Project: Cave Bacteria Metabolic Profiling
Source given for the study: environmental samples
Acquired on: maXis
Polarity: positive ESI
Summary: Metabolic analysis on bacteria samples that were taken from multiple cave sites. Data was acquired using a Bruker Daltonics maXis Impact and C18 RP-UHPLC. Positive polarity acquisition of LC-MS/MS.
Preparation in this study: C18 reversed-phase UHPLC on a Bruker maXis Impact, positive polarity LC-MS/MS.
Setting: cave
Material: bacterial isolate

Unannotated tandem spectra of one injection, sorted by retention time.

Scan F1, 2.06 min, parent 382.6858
'110.0717' '306'
'120.0802' '188'
'127.0862' '602'
'129.1017' '321'
'130.0858' '406'
'136.0736' '167'
'147.1136' '188'
'155.0819' '492'
'167.0821' '269'
'178.0508' '304'
'181.0989' '196'
'183.1516' '276'
'195.0751' '347'
'196.0607' '228'
'197.1275' '174'
'206.1049' '149'
'217.1332' '254'
'221.1039' '153'
'225.1250' '145'
'226.1508' '146'
'229.1544' '1000'
'230.1580' '221'
'244.1655' '653'
'252.1091' '152'
'264.1358' '160'
'269.1503' '139'
'286.1756' '459'
'287.1787' '144'

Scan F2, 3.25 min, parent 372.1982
'100.0773' '48'
'105.0723' '62'
'128.0733' '483'
'132.0837' '1000'
'133.0867' '92'
'201.1423' '551'
'202.1446' '52'
'229.1372' '140'
'257.1325' '73'
'275.1435' '103'

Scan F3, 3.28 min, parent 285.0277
'92.0525' '477'
'108.0473' '1000'
'109.0519' '52'
'110.0625' '57'
'120.0836' '226'
'130.0206' '117'
'130.0684' '195'
'156.0157' '454'
'157.0209' '41'
'245.1348' '60'

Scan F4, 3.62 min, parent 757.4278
'169.1331' '411'
'197.1291' '537'
'199.1801' '237'
'211.1437' '168'
'213.1251' '223'
'217.1325' '280'
'221.0952' '257'
'227.1020' '286'
'227.1746' '216'
'229.1541' '341'
'230.1154' '212'
'244.1296' '206'
'263.1369' '202'
'268.1652' '348'
'294.1448' '164'
'311.1709' '422'
'326.2079' '188'
'341.2167' '331'
'344.1814' '1000'
'360.1918' '344'
'382.2069' '210'
'417.2157' '581'
'418.2210' '205'
'531.2607' '226'
'588.3038' '362'
'608.3767' '199'
'754.3824' '228'
'757.4260' '207'

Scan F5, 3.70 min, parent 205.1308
'77.0385' '43'
'79.0522' '71'
'85.0653' '44'
'102.0934' '50'
'103.0549' '221'
'105.0693' '1000'
'106.0726' '44'
'117.0701' '42'
'119.0259' '40'
'133.0757' '44'
'143.0734' '67'
'144.0812' '263'
'186.1303' '43'

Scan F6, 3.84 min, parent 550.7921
'120.0810' '51'
'133.0603' '60'
'136.0760' '275'
'155.0811' '319'
'183.1492' '257'
'211.1442' '56'
'213.0867' '193'
'217.1335' '183'
'230.1134' '1000'
'231.1161' '101'
'235.1431' '183'
'240.1706' '115'
'245.1285' '141'
'252.1337' '170'
'253.1360' '46'
'263.1381' '107'
'337.2222' '349'
'338.2220' '55'
'365.2172' '202'
'366.2204' '55'
'399.2014' '82'
'439.2899' '46'

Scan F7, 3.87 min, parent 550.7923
'116.0706' '56'
'133.0615' '68'
'136.0755' '378'
'155.0816' '385'
'169.1335' '73'
'183.1490' '305'
'197.1287' '83'
'211.1436' '43'
'211.1788' '48'
'213.0863' '251'
'213.1232' '85'
'217.1334' '260'
'218.1363' '44'
'230.1136' '1000'
'231.1156' '143'
'235.1432' '276'
'236.1483' '50'
'240.1710' '88'
'245.1282' '203'
'252.1338' '152'
'263.1386' '116'
'337.2226' '401'
'338.2240' '77'
'365.2172' '250'
'366.2193' '70'
'399.2006' '82'

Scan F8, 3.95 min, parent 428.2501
'130.0654' '1000'
'131.0679' '124'
'155.0603' '148'
'157.0750' '72'
'169.0761' '406'
'169.1335' '285'
'170.0809' '78'
'171.1129' '215'
'181.0964' '130'
'197.1288' '255'
'199.1080' '344'
'225.1381' '232'
'263.0808' '89'
'263.1387' '226'
'266.1640' '72'
'268.1445' '75'
'270.1798' '74'
'280.1656' '117'
'282.1600' '110'
'296.1958' '176'
'298.1756' '793'
'299.1775' '124'
'310.1542' '112'
'314.1488' '277'
'315.1523' '93'
'369.2477' '98'
'397.2443' '284'
'398.2458' '82'

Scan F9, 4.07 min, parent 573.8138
'116.0710' '81'
'120.0804' '116'
'167.1181' '75'
'171.1493' '685'
'172.1520' '154'
'187.1097' '75'
'195.1125' '119'
'199.1077' '170'
'199.1442' '323'
'217.1330' '216'
'227.1029' '186'
'229.1197' '76'
'229.1545' '85'
'245.1266' '195'
'342.1803' '148'
'344.1814' '176'
'358.2138' '78'
'425.2095' '106'
'426.2179' '312'
'426.7186' '169'
'427.2198' '89'
'427.2677' '84'
'455.2674' '193'
'474.7451' '1000'
'475.2455' '551'
'475.7453' '130'
'494.2238' '92'
'508.2440' '102'

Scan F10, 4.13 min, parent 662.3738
'169.1333' '49'
'197.1281' '74'
'199.1086' '64'
'209.0928' '42'
'245.1141' '1000'
'246.1167' '103'
'296.1965' '59'
'298.1756' '155'
'342.1813' '93'
'355.1625' '45'
'397.2452' '179'
'427.2692' '45'
'455.2659' '105'
'472.2929' '41'
'496.3134' '146'
'497.3175' '44'
'583.3239' '153'
'584.3263' '62'

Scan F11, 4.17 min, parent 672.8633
'120.0812' '84'
'126.0559' '48'
'169.1349' '88'
'171.1129' '64'
'171.1491' '59'
'197.1290' '93'
'199.1078' '71'
'199.1449' '66'
'217.1344' '127'
'229.1563' '43'
'245.1220' '124'
'263.1396' '58'
'279.1698' '110'
'280.1689' '61'
'296.1981' '62'
'298.1762' '86'
'342.1801' '59'
'360.1913' '95'
'376.2237' '178'
'377.2266' '60'
'397.2445' '73'
'473.2768' '1000'
'474.2784' '312'
'475.2826' '70'

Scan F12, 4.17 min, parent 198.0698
'99.0447' '43'
'105.0500' '43'
'122.0050' '40'
'126.0515' '43'
'128.0497' '47'
'129.0608' '93'
'130.0620' '100'
'140.0502' '62'
'141.0563' '80'
'154.0658' '411'
'155.0659' '66'
'155.0733' '51'
'156.0733' '61'
'167.0618' '71'
'169.0757' '180'
'170.0834' '173'
'172.0182' '57'
'173.0296' '152'
'179.0588' '80'
'181.0763' '1000'
'181.1062' '54'
'182.0838' '527'
'182.1231' '44'
'183.0868' '109'
'186.0410' '100'
'188.0316' '61'
'198.0693' '137'

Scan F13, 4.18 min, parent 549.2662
'87.0568' '50'
'119.0833' '51'
'127.0874' '69'
'129.0654' '98'
'143.0813' '89'
'153.0644' '55'
'154.0505' '71'
'170.0927' '123'
'171.0769' '152'
'183.1496' '1000'
'184.1527' '133'
'188.1033' '198'
'199.0720' '85'
'211.1447' '211'
'215.1138' '109'
'216.0993' '234'
'455.1873' '52'
'467.1867' '97'
'482.1514' '71'
'484.1657' '119'
'496.1648' '51'
'500.2090' '52'
'511.1776' '244'
'512.1823' '115'
'513.1923' '63'
'523.1810' '64'
'528.2023' '128'
'529.2028' '58'

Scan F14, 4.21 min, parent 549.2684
'116.0724' '100'
'120.0811' '144'
'127.0878' '109'
'129.0672' '189'
'143.0816' '115'
'170.0927' '152'
'171.0775' '175'
'183.1505' '1000'
'184.1544' '103'
'188.1041' '308'
'211.1456' '299'
'213.1228' '109'
'215.1181' '94'
'216.1005' '243'
'229.1578' '156'
'233.1263' '77'
'369.6755' '74'
'453.1759' '85'
'454.1720' '91'
'467.1865' '94'
'482.1534' '142'
'484.1673' '77'
'511.1766' '369'
'512.1858' '124'
'513.1804' '79'
'523.1790' '97'
'528.2103' '155'
'539.1802' '81'

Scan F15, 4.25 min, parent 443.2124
'120.0821' '47'
'130.0651' '67'
'169.0759' '84'
'182.0858' '132'
'183.0880' '49'
'185.0737' '42'
'196.0887' '46'
'197.0958' '78'
'198.1051' '81'
'209.0961' '77'
'222.1093' '52'
'300.1523' '1000'
'301.1556' '241'
'302.1544' '46'
'346.1591' '61'
'400.1866' '45'
'443.2126' '423'

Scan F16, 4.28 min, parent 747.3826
'86.0989' '62'
'116.0717' '188'
'136.0757' '60'
'169.1440' '72'
'183.1506' '99'
'211.1468' '131'
'213.1261' '95'
'217.1363' '85'
'229.1567' '128'
'230.1179' '76'
'233.1318' '1000'
'234.1350' '141'
'259.1092' '65'
'261.1266' '586'
'262.1314' '121'
'279.1406' '153'
'326.2122' '110'
'360.1926' '98'
'372.1948' '146'
'376.1917' '345'
'377.1956' '63'
'392.2389' '69'
'420.2284' '118'
'469.2502' '146'
'489.2704' '77'
'604.3193' '78'
'632.3181' '83'
'744.3626' '60'

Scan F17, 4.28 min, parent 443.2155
'86.1004' '40'
'110.0727' '115'
'116.0723' '45'
'129.1032' '48'
'130.0676' '78'
'159.0921' '44'
'169.0771' '60'
'181.0788' '54'
'182.0878' '93'
'183.0912' '50'
'185.0721' '43'
'196.0926' '46'
'197.0975' '57'
'198.1072' '54'
'209.1001' '47'
'300.1535' '1000'
'301.1560' '201'
'302.1546' '43'
'328.1687' '48'
'346.1574' '64'
'399.2195' '40'
'443.2141' '484'

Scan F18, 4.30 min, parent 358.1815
'142.0676' '173'
'144.0463' '46'
'170.0642' '46'
'183.0971' '55'
'184.0778' '42'
'199.0902' '1000'
'200.0933' '116'
'255.1523' '83'

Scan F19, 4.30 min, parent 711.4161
'169.1365' '49'
'197.1322' '66'
'199.1112' '376'
'209.0948' '74'
'227.1064' '542'
'228.1089' '55'
'229.1212' '197'
'245.1302' '67'
'247.1329' '111'
'296.2011' '80'
'298.1807' '225'
'326.1760' '71'
'342.1866' '142'
'344.1874' '1000'
'345.1905' '151'
'345.7176' '53'
'369.2554' '57'
'397.2515' '265'
'398.2536' '74'
'427.2764' '67'
'454.2345' '56'
'455.2723' '150'
'472.2979' '63'
'496.3206' '250'
'497.3242' '69'
'583.3323' '307'
'584.3367' '121'
'593.3735' '49'

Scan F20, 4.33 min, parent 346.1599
'156.0833' '59'
'158.0694' '40'
'182.0864' '1000'
'183.0903' '119'
'197.0965' '259'
'198.1034' '98'
'199.1062' '45'
'200.0896' '44'
'208.0615' '41'
'208.0882' '47'
'209.0974' '225'
'210.1046' '145'
'214.0756' '84'
'233.1536' '52'
'255.1012' '62'
'256.1059' '48'
'300.1527' '75'
'301.1430' '67'
'302.1535' '47'
'328.1147' '81'
'344.1563' '71'
'346.1595' '628'

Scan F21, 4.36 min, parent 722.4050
'84.0469' '217'
'110.0714' '222'
'116.0712' '407'
'120.0842' '349'
'166.0857' '210'
'169.1387' '284'
'183.1544' '268'
'186.1322' '217'
'187.1103' '210'
'196.1358' '212'
'197.1331' '393'
'213.1266' '362'
'215.1407' '291'
'217.1316' '344'
'227.1035' '455'
'229.1586' '1000'
'231.1168' '224'
'244.1307' '441'
'245.1205' '268'
'270.1123' '214'
'278.1116' '236'
'297.1974' '219'
'298.1796' '398'
'326.2052' '234'
'344.1908' '371'
'397.2499' '335'
'409.2096' '253'
'555.3801' '215'

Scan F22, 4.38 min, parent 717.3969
'120.0816' '101'
'148.0604' '70'
'169.1362' '315'
'197.1311' '92'
'217.1376' '79'
'229.1591' '83'
'245.1166' '1000'
'246.1206' '135'
'268.2038' '100'
'292.1327' '105'
'310.1424' '208'
'326.2100' '84'
'342.1852' '256'
'355.1643' '92'
'381.2172' '318'
'382.2219' '87'
'409.2116' '464'
'410.2129' '157'
'427.2720' '134'
'455.2704' '158'
'472.2985' '70'
'480.2869' '83'
'508.2833' '184'
'509.2868' '91'
'555.3366' '72'
'583.3300' '367'
'584.3341' '220'
'607.3544' '95'

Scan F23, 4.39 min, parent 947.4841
'173.0924' '183'
'196.0666' '189'
'201.1273' '631'
'213.0889' '291'
'217.1362' '550'
'229.1220' '217'
'229.1570' '294'
'230.1198' '280'
'245.1309' '950'
'246.1344' '188'
'326.2090' '186'
'328.1196' '250'
'330.2204' '264'
'358.2167' '652'
'459.1770' '369'
'473.2455' '233'
'475.1930' '358'
'489.3144' '1000'
'490.3141' '188'
'556.2298' '502'
'561.2215' '203'
'588.2711' '210'
'675.3032' '193'
'703.3011' '922'
'704.3082' '217'
'816.3860' '772'
'817.3864' '317'
'947.4816' '561'

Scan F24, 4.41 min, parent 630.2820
'116.0714' '90'
'120.0815' '58'
'155.0615' '48'
'169.0788' '40'
'195.0932' '48'
'213.1261' '1000'
'214.1294' '132'
'229.1557' '92'
'243.0970' '569'
'244.1008' '107'
'245.1219' '57'
'255.1143' '68'
'259.1252' '63'
'263.1434' '98'
'390.1691' '75'
'391.1695' '47'
'418.1656' '124'
'419.1672' '53'

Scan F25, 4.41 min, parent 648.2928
'116.0725' '185'
'130.0673' '69'
'136.0737' '105'
'157.1368' '91'
'183.1175' '95'
'203.1168' '99'
'213.1263' '1000'
'227.1177' '72'
'229.1575' '182'
'233.1198' '75'
'255.1189' '86'
'261.1072' '198'
'263.1319' '73'
'277.1349' '77'
'283.1166' '74'
'289.1080' '78'
'312.1414' '70'
'325.1440' '70'
'342.1852' '88'
'382.1705' '74'
'390.1661' '165'
'394.2276' '73'
'408.1733' '115'
'416.2265' '70'
'418.1521' '77'
'420.2416' '88'
'583.3423' '81'
'607.3782' '71'

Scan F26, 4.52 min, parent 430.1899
'86.0958' '253'
'86.1088' '203'
'95.0842' '228'
'110.0717' '356'
'120.0814' '467'
'151.0771' '180'
'155.0822' '307'
'183.0882' '278'
'199.1326' '193'
'200.0873' '193'
'213.0708' '205'
'228.1232' '182'
'267.1681' '210'
'272.1351' '184'
'276.1324' '205'
'285.1272' '191'
'287.1868' '178'
'300.1258' '235'
'308.1669' '194'
'310.1498' '455'
'319.1576' '260'
'344.6579' '180'
'345.6659' '779'
'351.6880' '264'
'381.6886' '251'
'394.1967' '1000'
'394.6978' '565'
'430.1880' '697'

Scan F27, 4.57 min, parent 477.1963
'105.0706' '58'
'110.0688' '63'
'116.0685' '144'
'120.0807' '55'
'129.1039' '54'
'133.0699' '59'
'169.0760' '78'
'195.1467' '52'
'197.0961' '261'
'198.1054' '107'
'208.0838' '51'
'209.0758' '63'
'223.1103' '65'
'224.1192' '195'
'225.1210' '53'
'232.1026' '60'
'233.1349' '56'
'236.1188' '514'
'237.1191' '80'
'238.1237' '55'
'264.1145' '53'
'284.1230' '892'
'285.1255' '111'
'297.0310' '71'
'330.1281' '188'
'331.1264' '107'
'336.1924' '74'
'477.1968' '1000'

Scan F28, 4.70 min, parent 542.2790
'97.9810' '209'
'116.0729' '443'
'120.0811' '443'
'132.0969' '207'
'136.0751' '504'
'138.0648' '243'
'146.0585' '217'
'155.0799' '479'
'166.0866' '245'
'167.0810' '363'
'183.1505' '730'
'184.1281' '207'
'187.1090' '513'
'192.0950' '253'
'201.1264' '451'
'215.1036' '230'
'217.1317' '496'
'218.1390' '211'
'249.0901' '270'
'252.1305' '327'
'266.1277' '1000'
'269.1904' '314'
'294.1215' '297'
'333.1299' '363'
'337.2231' '411'
'447.2209' '331'
'466.2368' '219'
'475.2195' '224'

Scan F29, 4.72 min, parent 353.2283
'97.0995' '96'
'116.0842' '112'
'120.0796' '221'
'121.0929' '92'
'124.0771' '103'
'124.1125' '96'
'132.0815' '102'
'142.0630' '99'
'148.0808' '90'
'163.1513' '130'
'183.1124' '128'
'185.0703' '130'
'196.1272' '99'
'209.0765' '180'
'209.1183' '92'
'213.0650' '148'
'220.2223' '109'
'223.1334' '117'
'235.0841' '90'
'238.0927' '150'
'239.0952' '124'
'275.1359' '99'
'282.2036' '92'
'297.1901' '98'
'307.1399' '95'
'329.1876' '91'
'351.2093' '169'
'353.2269' '1000'

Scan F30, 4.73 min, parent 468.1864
'84.0856' '137'
'95.0124' '226'
'102.0926' '417'
'110.0705' '187'
'116.0706' '377'
'133.0918' '151'
'138.0531' '226'
'140.0663' '175'
'193.0796' '135'
'212.1282' '285'
'229.1098' '145'
'231.1188' '357'
'233.1883' '741'
'234.1910' '145'
'235.1174' '810'
'236.1211' '360'
'240.0388' '162'
'250.1073' '151'
'257.0650' '327'
'258.0531' '181'
'259.1244' '160'
'311.1111' '159'
'325.1288' '1000'
'326.1281' '299'
'351.1325' '179'
'371.1335' '143'
'387.2095' '164'
'468.1894' '476'

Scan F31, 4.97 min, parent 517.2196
'103.0404' '47'
'116.0693' '65'
'120.0824' '147'
'121.0493' '47'
'164.0447' '66'
'187.0617' '137'
'213.1229' '57'
'229.1084' '81'
'230.1097' '64'
'232.1283' '64'
'243.1505' '58'
'257.1007' '143'
'261.0759' '113'
'275.1125' '96'
'283.1911' '74'
'286.1747' '57'
'287.0978' '66'
'307.0785' '165'
'308.0832' '58'
'326.0758' '48'
'341.1198' '47'
'356.1555' '50'
'356.1992' '50'
'374.1602' '1000'
'375.1602' '234'
'376.1599' '55'
'384.2248' '47'
'387.0157' '50'

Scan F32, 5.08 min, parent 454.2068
'116.0708' '60'
'144.0428' '64'
'158.0919' '90'
'167.1223' '65'
'175.0213' '62'
'185.0714' '209'
'186.0791' '78'
'192.1447' '61'
'193.0495' '60'
'195.0561' '125'
'212.0802' '200'
'213.0641' '223'
'214.0686' '77'
'238.0926' '94'
'244.1114' '98'
'247.0520' '81'
'256.0556' '60'
'257.0840' '60'
'262.1299' '82'
'263.1323' '60'
'273.0948' '79'
'280.1443' '1000'
'281.1477' '198'
'282.1457' '79'
'296.1184' '128'
'308.1343' '117'
'370.2267' '68'
'401.1299' '62'

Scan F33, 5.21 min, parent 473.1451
'86.0952' '145'
'106.0647' '136'
'116.0684' '141'
'144.0475' '141'
'155.0253' '130'
'181.0886' '121'
'187.9874' '130'
'211.1095' '130'
'230.1579' '179'
'252.1708' '121'
'262.1121' '150'
'264.9905' '121'
'265.0529' '158'
'269.1256' '131'
'270.0591' '135'
'273.1515' '133'
'278.9475' '133'
'287.1270' '121'
'289.1211' '203'
'298.1299' '166'
'310.1269' '151'
'311.1379' '130'
'330.1248' '123'
'339.0889' '123'
'374.1915' '130'
'409.1755' '1000'
'410.1842' '138'
'473.1406' '990'

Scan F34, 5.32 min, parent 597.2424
'98.9832' '47'
'155.0103' '256'
'211.0346' '52'
'229.0464' '55'
'234.9759' '76'
'271.2263' '1000'
'272.2296' '238'

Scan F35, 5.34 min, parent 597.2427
'95.0863' '63'
'98.9846' '81'
'155.0104' '241'
'211.0341' '99'
'229.0434' '99'
'271.2260' '1000'
'272.2296' '164'
'273.2318' '58'

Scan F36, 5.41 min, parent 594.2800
'98.9844' '66'
'109.1026' '49'
'142.0254' '55'
'155.0107' '470'
'229.0467' '52'
'268.2627' '58'
'271.2279' '95'
'299.2574' '1000'
'300.2595' '276'
'301.2607' '43'
'379.2224' '126'
'380.2248' '44'
'422.2665' '74'
'435.2492' '84'

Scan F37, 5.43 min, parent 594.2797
'95.0847' '70'
'98.9847' '44'
'109.0999' '42'
'123.1163' '40'
'155.0105' '735'
'156.0155' '53'
'229.0487' '108'
'243.2299' '46'
'268.2617' '84'
'271.2263' '56'
'291.0030' '50'
'299.2572' '1000'
'300.2607' '252'
'379.2236' '184'
'380.2238' '51'
'422.2682' '46'
'435.2492' '111'
'436.2537' '57'

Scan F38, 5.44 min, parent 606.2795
'95.0616' '62'
'97.0659' '51'
'98.1070' '55'
'107.0907' '62'
'121.0991' '96'
'129.0572' '55'
'137.1294' '63'
'139.1111' '79'
'149.1317' '55'
'155.0098' '484'
'211.0403' '52'
'219.2118' '126'
'229.0469' '129'
'229.1879' '58'
'237.2205' '253'
'240.0677' '52'
'280.2631' '101'
'283.2281' '57'
'297.2418' '61'
'311.2569' '1000'
'312.2607' '232'
'358.0474' '52'
'391.2173' '145'
'392.2197' '78'
'413.8815' '51'
'434.2672' '54'
'447.2509' '108'
'448.2590' '103'

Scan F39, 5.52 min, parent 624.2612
'98.9839' '43'
'155.0107' '204'
'173.0197' '41'
'229.0471' '73'
'234.9771' '47'
'297.2422' '1000'
'298.2449' '193'
'622.0289' '314'

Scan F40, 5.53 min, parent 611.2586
'95.0868' '59'
'111.1156' '42'
'155.0078' '64'
'195.1209' '40'
'211.2040' '116'
'229.0496' '45'
'229.2158' '84'
'285.2410' '1000'
'286.2444' '216'
'287.2493' '45'
'299.3058' '42'
'333.1608' '87'

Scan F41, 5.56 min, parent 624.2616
'98.9854' '72'
'155.0107' '233'
'211.0367' '45'
'229.0460' '53'
'234.9754' '66'
'291.0024' '59'
'297.2419' '1000'
'298.2458' '241'
'540.0060' '73'
'622.0274' '505'

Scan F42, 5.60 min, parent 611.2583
'98.9847' '42'
'155.0107' '155'
'229.0462' '54'
'234.9768' '57'
'247.0576' '42'
'285.2423' '1000'
'286.2458' '195'

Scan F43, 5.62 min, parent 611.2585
'98.9844' '67'
'155.0109' '268'
'229.0471' '65'
'285.2425' '1000'
'286.2456' '249'

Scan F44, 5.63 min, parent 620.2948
'98.9839' '122'
'109.1028' '133'
'123.1138' '88'
'155.0097' '805'
'211.0370' '101'
'229.0482' '80'
'234.9768' '170'
'251.2384' '245'
'266.1274' '86'
'294.2797' '81'
'297.2420' '660'
'298.2439' '104'
'312.1349' '102'
'325.2731' '1000'
'326.2755' '230'
'351.9573' '87'
'393.9690' '105'
'413.9777' '125'
'415.9703' '86'
'448.2855' '88'
'455.9907' '179'
'457.9735' '75'
'461.2644' '182'
'475.9975' '112'
'477.9868' '326'
'519.9876' '75'
'540.0058' '604'
'558.0161' '221'

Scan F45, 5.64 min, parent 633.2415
'137.1377' '76'
'176.9916' '409'
'195.0032' '234'
'211.2096' '86'
'219.9308' '111'
'241.1208' '90'
'251.0317' '119'
'256.9565' '281'
'269.0383' '251'
'270.0423' '80'
'274.9704' '94'
'285.2411' '1000'
'286.2505' '126'
'297.9554' '69'
'312.1312' '67'
'330.9973' '274'
'349.0058' '618'
'350.0096' '138'
'387.1865' '136'
'423.0393' '158'
'461.2213' '115'
'479.2382' '212'
'480.2437' '151'
'541.0610' '65'
'557.1443' '68'
'559.2045' '80'
'615.2332' '76'
'633.2400' '961'

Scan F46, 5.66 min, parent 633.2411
'176.9911' '213'
'195.0043' '267'
'200.9318' '90'
'211.2047' '78'
'238.9508' '84'
'251.0336' '83'
'256.9617' '392'
'269.0404' '311'
'274.9694' '91'
'285.2423' '1000'
'286.2448' '221'
'309.2463' '85'
'311.2556' '73'
'325.2332' '139'
'330.9946' '369'
'349.0058' '690'
'350.0093' '108'
'351.0127' '72'
'387.1902' '96'
'405.1995' '81'
'423.0372' '117'
'437.1904' '132'
'472.9945' '73'
'479.2389' '283'
'480.2414' '87'
'541.1952' '81'
'559.2024' '73'
'633.2411' '878'

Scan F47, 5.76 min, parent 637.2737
'155.0103' '127'
'173.0205' '48'
'229.0481' '45'
'311.2580' '1000'
'312.2618' '199'

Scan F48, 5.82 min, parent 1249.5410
'229.0463' '70'
'247.0574' '80'
'299.2582' '1000'
'300.2609' '233'
'309.0131' '65'
'435.2482' '48'
'607.2645' '105'
'625.2745' '88'

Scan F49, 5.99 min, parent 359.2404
'167.0600' '304'
'168.0638' '40'
'185.0711' '294'
'186.0746' '40'
'195.0552' '65'
'196.0596' '14'
'213.0655' '80'
'214.0696' '27'
'223.0758' '14'
'296.1176' '26'
'314.1287' '136'
'315.1307' '53'
'359.2402' '1000'

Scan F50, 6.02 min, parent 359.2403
'102.0200' '98'
'105.0702' '97'
'115.0395' '66'
'119.0852' '136'
'129.1092' '68'
'131.0953' '73'
'133.0645' '147'
'136.9352' '82'
'140.0561' '76'
'156.0911' '96'
'156.9270' '72'
'167.0605' '313'
'168.0645' '69'
'172.1213' '84'
'185.0713' '278'
'195.0523' '108'
'196.0132' '70'
'206.0629' '88'
'210.9739' '68'
'213.0619' '80'
'231.1059' '74'
'242.8647' '66'
'298.1268' '79'
'311.1036' '99'
'314.1236' '157'
'315.1380' '114'
'343.1975' '70'
'359.2386' '1000'

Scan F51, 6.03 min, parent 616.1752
'109.0987' '18'
'144.0667' '19'
'246.0876' '22'
'286.2489' '20'
'289.1788' '32'
'295.1962' '23'
'373.2026' '20'
'375.2145' '25'
'407.1239' '22'
'423.2922' '19'
'432.3413' '21'
'496.3808' '18'
'498.1492' '22'
'504.6725' '21'
'541.1255' '18'
'544.1647' '27'
'555.1641' '28'
'557.1609' '448'
'558.1672' '161'
'559.1655' '41'
'614.1786' '72'
'614.3073' '25'
'616.1751' '1000'
